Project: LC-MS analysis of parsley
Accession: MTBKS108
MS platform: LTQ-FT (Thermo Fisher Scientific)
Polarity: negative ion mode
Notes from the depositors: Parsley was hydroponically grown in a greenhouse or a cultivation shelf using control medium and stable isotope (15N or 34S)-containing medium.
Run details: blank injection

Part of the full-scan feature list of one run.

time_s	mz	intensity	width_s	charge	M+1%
4231	614.1143	2.7e3	25	-	-
4236	289.1839	3.9e3	53	1	16
4239	614.1358	2.9e3	40	-	-
4253	614.1265	2.7e3	14	-	-
4264	550.1409	4.4e3	304	-	-
4270	403.2520	3.5e3	357	-	-
4276	590.9714	4.7e3	31	1	13
4293	552.1379	2.9e3	304	-	-
4298	614.1344	2.9e3	14	-	-
4307	690.9054	2.8e3	53	-	-
4327	614.1415	2.9e3	59	-	-
4335	638.9527	7.2e3	50	1	13
4341	435.2419	3.2e3	172	-	-
4343	421.2625	4.2e3	236	-	-
4360	252.0746	1.2e4	8	-	-
4360	405.2677	5.4e3	298	-	-
4363	490.1293	6.1e3	35	-	-
4365	492.1265	7.2e3	27	-	-
4365	435.2417	3.0e3	86	-	-
4368	251.0685	1.7e4	10	-	-
4368	287.0478	1.4e4	10	-	-
4368	629.0179	5.0e3	49	-	-
4368	631.0147	3.7e3	49	-	-
4368	411.9125	3.7e3	24	-	-
4370	690.9336	8.6e3	12	-	-
4370	1138.4365	5.7e3	14	1	65
4373	502.5012	4.8e3	36	-	-
4373	921.2344	4.7e3	14	-	-
4375	844.1160	2.1e4	39	-	-
4375	1105.4728	9.0e3	10	-	-
4375	789.6334	8.7e3	14	-	-
4375	425.1934	4.2e3	12	-	-
4375	325.1464	4.1e3	21	-	-
4375	564.2790	3.9e3	12	-	-
4377	856.1511	8.2e3	24	-	-
4377	502.4946	6.1e3	12	-	-
4377	394.8199	3.4e3	37	-	-
4380	539.1264	1.5e4	41	1	43
4380	325.1376	5.0e3	23	-	-
4380	251.0761	4.9e3	27	-	-
4382	251.0710	2.8e6	17	1	9
4382	503.1495	1.4e6	22	1	30
4382	287.0480	2.6e4	34	1	19
4382	614.1460	1.7e4	24	-	-
4382	690.9115	1.6e4	19	-	-
4382	552.7323	1.5e4	15	-	-
4382	1105.4463	1.0e4	29	-	-
4382	549.1554	1.0e4	24	-	-
4382	502.4851	8.6e3	19	-	-
4382	397.0014	8.4e3	27	-	-
4382	506.1573	8.4e3	17	-	-
4382	614.1351	6.5e3	29	-	-
4382	325.1397	6.1e3	13	-	-
4382	345.4607	5.9e3	27	-	-
4382	368.4855	4.6e3	22	-	-
4382	517.4725	4.5e3	24	-	-
4382	394.8078	3.7e3	24	-	-
4382	163.8448	2.7e3	26	-	-
4384	854.1456	4.4e4	27	1	53
4384	297.0767	2.7e4	24	1	15
4384	964.8363	2.4e4	34	-	-
4384	959.6905	1.9e4	31	-	-
4384	614.1572	1.7e4	22	-	-
4384	1120.6283	1.7e4	31	-	-
4384	1124.1288	1.5e4	34	-	-
4384	690.9247	1.5e4	31	-	-
4384	1127.6510	1.5e4	27	-	-
4384	1122.3758	1.4e4	29	-	-
4384	552.7407	1.3e4	27	-	-
4384	846.0788	1.2e4	31	-	-
4384	483.7239	1.2e4	31	-	-
4384	789.6141	1.2e4	27	-	-
4384	610.5720	1.1e4	31	-	-
4384	483.0744	1.1e4	31	-	-
4384	1348.9410	1.1e4	31	-	-
4384	1343.9042	1.0e4	29	-	-
4384	1125.8871	1.0e4	29	-	-
4384	559.4548	1.0e4	29	-	-
4384	518.0935	9.4e3	31	-	-
4384	482.1038	9.2e3	31	-	-
4384	921.2101	8.4e3	15	-	-
4384	615.7961	8.3e3	27	-	-
4384	840.1524	7.8e3	24	-	-
4384	560.7624	7.4e3	34	-	-
4384	562.5156	7.3e3	29	-	-
4384	671.9700	7.2e3	31	-	-
4384	345.4637	6.7e3	27	-	-
4384	1118.8866	6.6e3	34	-	-
4384	648.0717	6.2e3	29	-	-
4384	425.1814	6.2e3	20	-	-
4384	368.4923	6.0e3	24	-	-
4384	745.5477	5.9e3	31	-	-
4384	1059.2269	5.8e3	27	-	-
4384	325.1427	5.7e3	9	-	-
4384	450.7894	4.9e3	34	-	-
4384	517.5968	4.6e3	34	-	-
4384	842.1191	4.6e3	34	-	-
4384	251.0650	4.5e3	24	-	-
4384	394.8128	4.2e3	19	-	-
4384	503.1701	3.8e3	17	-	-
4384	251.0780	3.6e3	27	-	-
4384	251.0609	3.2e3	22	-	-
4384	251.0797	2.9e3	27	-	-
4384	251.0628	2.8e3	31	-	-
4387	1060.2195	1.2e5	24	1	71
4387	843.1054	2.9e4	29	-	-
4387	614.7442	2.5e4	31	-	-
4387	517.7208	2.3e4	31	-	-
4387	562.9556	2.3e4	31	-	-
4387	962.2565	2.2e4	31	-	-
4387	519.2148	2.2e4	31	1	26
4387	750.2109	2.2e4	31	-	-
4387	967.4301	2.1e4	31	-	-
4387	562.0763	1.9e4	31	-	-
4387	612.6510	1.9e4	31	-	-
4387	516.9771	1.9e4	31	-	-
4387	748.6501	1.9e4	27	-	-
4387	614.1257	1.9e4	11	-	-
4387	747.0960	1.8e4	31	-	-
4387	677.0265	1.7e4	31	-	-
4387	690.8936	1.7e4	8	-	-
4387	675.7552	1.6e4	29	-	-
4387	481.1370	1.6e4	31	-	-
4387	518.8404	1.4e4	31	-	-
4387	252.0720	1.3e4	22	-	-
4387	673.2268	1.3e4	34	-	-
4387	518.4667	1.2e4	31	-	-
4387	839.1730	1.2e4	29	-	-
4387	674.4887	1.1e4	27	-	-
4387	479.8538	1.0e4	29	-	-
4387	644.0775	1.0e4	24	-	-
4387	845.0855	9.3e3	34	-	-
4387	520.7174	9.1e3	31	-	-
4387	751.7781	8.9e3	31	-	-
4387	519.5896	8.8e3	24	2	67
4387	480.4945	8.1e3	36	-	-
4387	966.1312	8.1e3	34	-	-
4387	520.3410	8.0e3	31	-	-
4387	1129.4213	7.4e3	29	-	-
4387	480.8156	7.3e3	29	-	-
4387	561.6376	7.3e3	29	-	-
4387	957.1380	7.1e3	31	-	-
4387	611.6098	7.1e3	34	-	-
4387	564.7223	6.9e3	27	-	-
4387	480.1740	6.9e3	29	-	-
4387	449.9440	6.7e3	29	-	-
4387	960.9721	6.4e3	34	-	-
4387	314.0668	6.3e3	31	-	-
4387	516.2355	6.1e3	34	-	-
4387	603.0748	5.5e3	29	-	-
4387	749.4293	5.4e3	36	-	-
4387	755.2284	5.0e3	27	-	-
4387	559.8903	4.9e3	34	-	-
4387	527.0763	4.4e3	34	-	-
4387	449.3821	4.4e3	36	-	-
4387	565.6103	4.0e3	24	-	-
4387	288.0505	4.0e3	44	-	-
4387	327.6887	3.9e3	24	-	-
4387	251.2353	3.8e3	15	-	-
4387	503.1256	3.2e3	19	-	-
4389	561.1997	1.8e4	29	-	-
4389	560.3259	1.6e4	31	-	-
4389	1381.7889	1.3e4	15	-	-
4389	847.0745	1.2e4	31	-	-
4389	253.0756	1.1e4	27	-	-
4389	613.6957	9.6e3	34	-	-
4389	482.4271	7.8e3	18	-	-
4389	450.5072	7.6e3	31	-	-
4389	481.7811	6.8e3	34	-	-
4389	448.2624	5.5e3	31	-	-
4389	750.9938	5.5e3	31	-	-
4389	451.0719	5.3e3	31	-	-
4389	460.6118	4.6e3	15	-	-
4389	503.1648	4.1e3	27	-	-
4389	251.0421	3.2e3	13	-	-
4389	251.2469	2.7e3	34	-	-
4391	563.8376	1.3e4	31	-	-
4391	1354.0179	1.0e4	29	-	-
4391	841.1342	9.0e3	20	-	-
4391	1058.2242	8.5e3	24	-	-
4391	517.3488	7.2e3	31	-	-
4391	501.0159	4.3e3	25	-	-
4391	251.0791	3.3e3	27	-	-
4391	251.0771	3.3e3	24	-	-
4391	854.1205	2.9e3	10	-	-
4393	614.1721	1.4e4	17	-	-
4393	690.9425	1.3e4	17	-	-
4393	251.0746	1.3e4	29	-	-
4393	1381.8482	9.8e3	13	-	-
4393	552.7510	8.0e3	36	-	-
4393	706.2312	6.7e3	54	1	38
4393	520.9685	4.8e3	34	-	-
4393	516.7293	4.8e3	26	-	-
4393	298.0803	4.4e3	15	-	-
4393	325.1499	3.5e3	34	-	-
4393	425.1887	3.5e3	25	-	-
4393	530.9661	2.9e3	16	-	-
4395	314.0670	5.4e3	17	-	-
4395	540.1300	4.7e3	18	-	-
4397	845.1190	1.0e4	41	-	-
4397	846.1108	5.6e3	39	1	54
4397	345.4682	4.3e3	12	-	-
4397	368.5014	4.1e3	34	-	-
4397	564.2806	4.0e3	16	-	-
4399	251.0711	1.8e6	13	-	-
4399	630.0115	8.4e3	23	-	-
4399	413.9092	3.2e3	34	-	-
4402	628.0146	1.7e4	47	-	-
4402	1138.4332	4.9e3	20	-	-
4402	690.9011	3.6e3	14	-	-
4404	492.1263	5.2e3	12	-	-
4412	490.1294	6.0e3	224	-	-
4420	251.0714	6.7e4	51	-	-
4433	614.1180	2.8e3	11	-	-
4435	690.8876	3.1e3	19	-	-
4435	614.1263	2.9e3	37	-	-
4438	405.2677	5.0e3	73	-	-
4441	330.9796	4.5e4	32	1	8
4441	394.9756	3.3e4	32	1	8
4441	614.1357	3.1e3	32	-	-
4449	690.8998	3.1e3	30	-	-
4470	251.0714	1.6e4	46	-	-
4495	421.2625	4.8e3	93	-	-
4495	303.1995	4.5e3	44	1	22
4515	391.2884	2.7e3	152	-	-
4534	614.1439	3.3e3	11	-	-
4534	690.9092	2.7e3	17	-	-
4543	614.1594	3.1e3	14	-	-
4554	614.1432	2.9e3	17	-	-
4562	251.0714	9.1e3	123	-	-
4565	614.1585	2.8e3	14	-	-
4579	421.2625	4.9e3	117	-	-
4587	405.2677	5.5e3	142	-	-
4593	690.9084	2.7e3	25	-	-
4598	550.1409	4.0e3	396	-	-
4598	552.1378	2.8e3	479	-	-
4604	614.1092	3.0e3	17	-	-
4604	690.8756	2.8e3	14	-	-
4612	614.1390	3.0e3	42	-	-
4618	614.1306	2.7e3	36	-	-
4626	269.1312	4.2e3	36	-	-
4640	405.2677	5.6e3	50	-	-
4640	614.1672	3.0e3	14	-	-
4640	690.9361	2.7e3	22	-	-
4648	435.2419	2.8e3	220	-	-
4657	421.2626	4.5e3	25	-	-
4660	690.9218	2.8e3	45	-	-
4662	614.1542	2.9e3	25	-	-
4662	552.7394	2.7e3	20	-	-
4668	421.2625	4.8e3	14	-	-
4676	614.1752	2.8e3	50	-	-
4679	690.9408	2.8e3	36	-	-
4679	614.1645	2.7e3	36	-	-
4685	403.2520	5.0e3	311	-	-
4688	421.2625	5.3e3	17	-	-
4690	251.0713	4.8e3	17	-	-
4696	614.1398	2.9e3	45	-	-
4696	690.9067	2.8e3	47	-	-
4701	251.0714	4.3e3	22	-	-
4710	421.2626	4.7e3	31	-	-
4710	614.1268	2.9e3	17	-	-
4718	435.2419	3.0e3	310	-	-
4726	251.0714	4.3e3	36	1	21
4729	690.9190	2.8e3	22	-	-
4738	614.1522	3.0e3	28	-	-
4746	317.2151	4.0e3	78	1	19
4763	690.9145	2.7e3	47	-	-
4774	614.1772	3.1e3	22	-	-
4782	405.2677	7.4e3	145	-	-
4782	251.0714	4.5e3	36	-	-
4782	407.2833	3.7e3	610	-	-
4796	251.0714	3.9e3	89	-	-
4813	614.1170	2.8e3	25	-	-
4827	407.2833	3.9e3	28	1	42
4844	407.2832	3.8e3	50	-	-
4844	614.1573	2.7e3	25	-	-
4857	614.1647	3.0e3	22	-	-
4860	690.9253	2.8e3	53	-	-
4869	690.9130	3.1e3	28	-	-
4869	552.7335	2.8e3	36	-	-
4871	405.2676	3.2e3	28	-	-
4871	614.1548	2.9e3	25	-	-
4877	614.1461	3.2e3	25	-	-
4882	784.4480	3.9e3	97	1	52
4891	381.9797	4.4e3	16	-	-
4891	407.2833	3.5e3	68	-	-
4891	690.9553	3.1e3	16	-	-
4891	614.1852	2.9e3	14	-	-
4893	614.1946	3.2e3	16	-	-
4893	251.0714	3.0e3	35	-	-
4896	405.2676	3.3e3	35	-	-
4899	380.9764	6.7e4	35	-	-
4899	444.9724	6.3e4	35	1	8
4899	614.1689	3.3e3	30	-	-
4909	690.9161	3.0e3	72	-	-
4915	690.9258	2.9e3	27	-	-
4929	282.0982	4.4e3	17	-	-
4931	614.1518	3.1e3	50	-	-
4962	380.9764	4.3e3	28	-	-
4962	407.2832	3.2e3	67	-	-
4965	389.2727	2.9e3	603	-	-
4979	614.1333	2.7e3	17	-	-
4987	476.9788	3.6e3	30	-	-
4993	380.9765	3.2e3	106	-	-
4993	614.1680	2.7e3	28	-	-
5001	403.2520	6.0e3	335	-	-
5006	614.1581	2.7e3	30	-	-
5034	407.2834	3.3e3	22	-	-
5048	614.1570	3.1e3	36	-	-
5048	552.7417	2.8e3	50	-	-
5059	357.2466	3.8e3	461	-	-
5065	614.1482	3.0e3	14	-	-
5065	690.9130	2.8e3	14	-	-
5070	243.1603	3.3e3	31	-	-
5073	690.9396	2.7e3	22	-	-
5079	614.1642	3.0e3	44	-	-
5093	690.9243	2.8e3	117	-	-
5098	407.2833	2.7e3	75	-	-
5101	421.2626	9.1e3	505	-	-
5112	277.1445	2.7e3	22	-	-
5126	614.1549	3.0e3	70	-	-
5134	690.9136	2.7e3	50	-	-
5143	407.2833	3.6e3	58	-	-
5157	614.1455	3.0e3	89	-	-
5165	690.9084	3.0e3	39	-	-
5168	688.9487	3.6e3	97	1	27
5201	690.9251	3.0e3	31	-	-
5207	614.1893	3.2e3	17	-	-
5212	614.1782	2.7e3	33	-	-
5223	614.1590	3.1e3	42	-	-
5237	690.9149	2.7e3	42	-	-
5240	614.1476	2.9e3	25	-	-
5248	690.9357	2.7e3	28	-	-
5257	614.1578	2.9e3	42	-	-
5259	407.2833	3.2e3	106	-	-
5271	614.1837	3.0e3	22	-	-
5271	690.9488	2.7e3	17	-	-
5284	243.1964	3.0e3	61	1	21
5304	614.1257	2.9e3	36	-	-
5334	407.2653	3.4e3	146	-	-
5346	526.9758	5.0e3	33	1	21
5346	614.1771	2.9e3	53	-	-
5346	690.9477	2.8e3	30	-	-
5357	614.1694	3.1e3	36	-	-
5357	690.9362	2.9e3	14	-	-
5368	407.2833	4.2e3	140	-	-
5373	614.1615	3.5e3	71	-	-
5376	690.9222	3.3e3	33	-	-
5379	614.1509	3.7e3	54	-	-
5379	552.7354	3.1e3	8	-	-
5386	690.9401	3.0e3	16	-	-
5394	494.9691	1.0e5	46	1	9
5397	430.9731	9.0e4	46	1	8
5402	357.2466	2.8e3	222	-	-
5410	690.9321	2.9e3	22	-	-
5413	690.9123	3.0e3	16	-	-
5427	331.2488	2.9e3	60	-	-
5432	421.2626	4.0e3	277	-	-
5440	614.1339	3.5e3	47	-	-
5440	690.8976	2.9e3	46	-	-
5443	614.1626	2.8e3	19	-	-
5454	614.1447	2.8e3	17	-	-
5479	407.2833	4.6e3	71	-	-
5482	614.1517	3.0e3	30	-	-
5482	690.9180	3.0e3	25	-	-
5507	690.9121	2.8e3	28	-	-
5509	359.2622	3.4e3	72	-	-
5526	614.1457	3.2e3	41	-	-
5529	614.1576	2.9e3	8	-	-
5531	407.2833	5.0e3	53	-	-
5542	614.1085	2.9e3	28	-	-
5570	257.2123	2.8e3	61	-	-
5573	391.2884	4.2e3	954	-	-
5581	614.1342	2.9e3	25	-	-
5612	614.1602	3.3e3	44	-	-
5612	690.9298	3.3e3	44	-	-
5612	552.7436	3.0e3	19	-	-
5631	802.5601	6.9e3	802	-	-
5639	690.9036	3.0e3	22	-	-
5645	614.1417	2.9e3	19	-	-
5650	614.1720	2.8e3	17	-	-
5692	690.9384	2.7e3	33	-	-
5694	552.7530	2.8e3	41	-	-
5700	407.2833	6.1e3	177	-	-
5708	407.2653	4.5e3	292	1	31
5708	614.1470	2.8e3	19	-	-
5716	803.5636	3.6e3	571	-	-
5716	614.1579	3.1e3	25	-	-
5722	690.8966	3.1e3	36	-	-
5724	614.1352	3.0e3	22	-	-
5741	690.8779	3.4e3	11	-	-
5744	454.2742	2.9e3	44	-	-
5749	690.8938	3.0e3	19	-	-
5752	391.2885	4.2e3	99	-	-
5760	429.2444	3.1e3	170	-	-
5763	407.2833	9.8e3	90	-	-
5763	271.2278	5.4e3	204	-	-
5763	614.1335	3.4e3	33	-	-
5763	552.7230	2.8e3	79	-	-
5779	614.1557	2.7e3	38	-	-
